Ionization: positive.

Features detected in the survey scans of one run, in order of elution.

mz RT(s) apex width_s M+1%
998.751 204 6.7e3 4 -
830.348 204 4.2e3 2 -
933.060 204 6.5e3 2 -
218.974 204 3.5e3 11 -
991.377 205 7.3e3 3 -
584.351 205 4.7e3 2 93
812.417 205 1.0e4 2 40
425.687 205 6.3e3 2 55
654.342 205 6.0e3 2 -
545.290 205 5.0e3 2 -
203.063 206 1.3e4 3 13
388.192 206 6.6e3 2 -
654.143 206 6.4e3 2 -
654.539 206 4.3e3 2 -
805.392 206 3.6e3 2 -
637.865 207 1.6e4 2 72
638.866 207 4.5e3 2 -
873.946 207 4.2e3 2 83
239.969 208 7.2e3 3 -
126.994 208 4.6e3 4 -
311.175 208 2.4e4 2 21
272.933 208 8.1e3 9 -
775.359 208 5.6e3 4 -
395.169 208 5.0e3 3 47
592.251 208 3.4e3 2 69
573.277 209 5.4e3 2 53
229.139 209 5.3e3 5 -
304.248 209 7.0e3 2 -
331.209 210 8.0e3 4 -
165.046 211 5.9e3 23 -
61.008 211 4.4e3 92 -
90.526 211 4.4e3 105 -
98.983 211 3.7e3 3 -
280.098 211 8.6e3 2 -
231.910 211 8.4e3 5 -
126.989 211 4.3e3 29 -
257.979 212 4.1e3 2 -
690.216 212 3.6e3 2 -
661.576 212 3.9e3 2 -
551.313 212 3.7e3 2 77
690.046 212 3.6e3 1 -
193.131 212 9.8e3 3 -
551.789 213 1.0e4 2 62
712.048 213 9.6e3 2 124
689.881 214 1.1e4 3 51
689.630 214 5.8e3 2 134
648.767 214 6.2e3 3 60
257.979 214 3.8e3 7 -
779.732 214 5.6e3 2 70
877.953 214 4.4e3 2 93
236.999 214 5.1e3 79 -
779.409 214 4.0e3 3 53
695.881 216 6.7e3 2 74
476.907 216 4.7e3 2 82
255.945 216 1.3e4 20 -
236.168 217 5.8e3 4 -
149.058 217 1.1e4 3 -
234.081 217 1.0e4 2 -
295.050 217 3.8e3 3 -
861.425 218 7.3e3 3 159
525.050 218 4.6e3 3 -
656.311 218 4.5e3 2 -
525.250 218 3.6e3 2 -
646.324 218 2.1e4 3 122
656.061 218 5.8e3 3 -
312.151 218 4.0e3 2 -
418.125 218 3.7e3 6 -
371.265 218 7.6e3 21 -
596.910 218 5.6e3 2 -
233.202 218 5.3e3 3 -
745.634 218 3.7e3 2 121
736.653 219 2.3e4 3 -
736.149 219 1.5e4 2 40
745.886 219 5.1e3 2 65
597.112 219 4.1e3 2 -
981.189 219 3.4e3 3 166
218.974 219 3.5e3 17 -
703.575 219 1.1e4 20 44
218.151 220 5.3e3 19 -
257.975 220 3.7e3 9 -
884.684 221 1.2e4 3 -
884.485 221 9.5e3 3 21
737.234 221 9.5e3 3 98
737.737 221 8.4e3 3 -
885.081 221 7.4e3 3 -
884.281 221 4.3e3 3 81
743.728 221 3.6e3 2 78
725.556 221 3.6e3 18 -
371.766 221 3.4e3 22 -
737.403 221 1.3e4 3 -
884.880 221 1.1e4 3 -
704.577 221 4.8e3 9 -
737.065 221 4.6e3 2 -
857.464 223 1.5e4 2 139
653.086 223 7.7e3 2 -
239.966 223 7.5e3 14 -
643.601 223 5.4e3 2 51
652.842 223 5.3e3 2 108
870.437 223 3.8e3 2 -
780.547 224 3.6e3 3 -
643.350 224 3.5e3 2 118
231.907 224 5.4e3 8 -
126.989 224 4.2e3 14 -
337.226 225 1.8e4 2 24
167.549 225 3.9e3 17 -
326.084 225 7.2e3 3 -
861.750 226 4.0e3 3 151
761.913 227 6.7e3 2 -
914.094 227 5.0e3 2 -
914.297 227 4.3e3 3 -
762.253 227 4.3e3 2 -
914.501 227 3.9e3 3 -
761.743 227 3.8e3 2 119
257.979 227 3.6e3 5 -
646.568 227 3.5e3 3 103
646.820 227 4.4e3 2 41
913.893 227 4.1e3 3 -
385.147 227 1.2e4 3 15
929.494 227 6.1e3 2 -
929.825 228 4.6e3 2 -
204.174 229 4.9e3 3 -
871.974 230 1.3e4 2 71
676.796 230 5.9e3 2 63
697.781 230 3.9e3 1 -
478.327 230 3.7e3 30 -
657.821 230 3.7e3 2 75
872.224 230 1.3e4 2 -
871.723 230 7.2e3 2 72
398.762 230 6.0e3 22 50
886.468 230 3.8e3 2 124
759.571 231 7.5e3 24 -
361.201 231 4.8e3 3 -
806.564 231 4.6e3 7 -
785.045 231 3.5e3 3 120
272.936 231 7.2e3 7 -
399.769 232 6.1e3 27 -
648.847 232 4.5e3 2 -
393.220 232 3.6e3 2 -
986.924 234 4.3e3 3 -
787.615 234 4.0e3 5 -
822.432 234 5.0e3 3 53
783.562 234 4.8e3 5 -
822.270 234 4.0e3 3 134
986.730 235 3.6e3 2 -
758.569 235 1.8e4 24 -
761.588 235 9.9e3 19 -
786.599 236 8.3e3 20 -
780.551 236 8.9e3 14 -
782.565 237 1.2e4 14 55
784.582 237 6.0e3 17 -
785.584 237 6.0e3 3 -
787.604 237 4.9e3 4 -
778.888 237 3.8e3 3 -
781.551 237 3.5e3 6 -
890.766 238 4.8e3 3 -
841.279 238 5.8e3 2 -
658.574 238 3.6e3 2 -
760.583 239 2.3e4 20 -
721.434 239 3.6e3 3 -
808.584 239 4.6e3 4 50
946.441 239 3.6e3 3 -
317.130 240 1.2e4 8 20
810.603 240 3.5e3 12 -
198.942 241 1.4e4 2 -
231.908 241 7.4e3 31 -
151.034 241 7.2e3 2 -
273.955 241 7.1e3 2 -
366.139 241 1.4e4 18 -
577.562 242 5.1e3 3 -
568.754 242 4.3e3 1 -
808.580 242 3.8e3 6 -
577.760 242 4.8e3 2 -
576.569 242 4.4e3 2 -
577.357 242 4.1e3 2 -
716.198 242 3.6e3 2 -
585.576 243 5.0e3 2 -
728.446 243 4.3e3 2 -
576.768 243 3.7e3 2 -
578.548 243 3.5e3 2 -
586.362 243 7.3e3 2 -
585.373 243 5.9e3 2 -
586.561 243 5.2e3 2 61
586.162 243 5.1e3 2 -
727.205 243 3.9e3 2 -
890.764 243 3.8e3 4 -
585.172 243 3.5e3 1 -
803.292 243 3.5e3 9 -
595.168 243 8.2e3 2 -
594.177 243 7.1e3 2 -
595.368 243 6.7e3 2 -
594.968 243 6.2e3 2 -
594.379 243 6.0e3 2 -
593.976 243 5.1e3 2 -
596.161 243 4.8e3 2 -
750.457 243 4.6e3 2 -
512.197 243 4.5e3 20 -
738.211 243 4.4e3 2 -
738.465 243 4.1e3 1 -
595.959 243 3.6e3 2 -
596.362 243 3.6e3 1 -
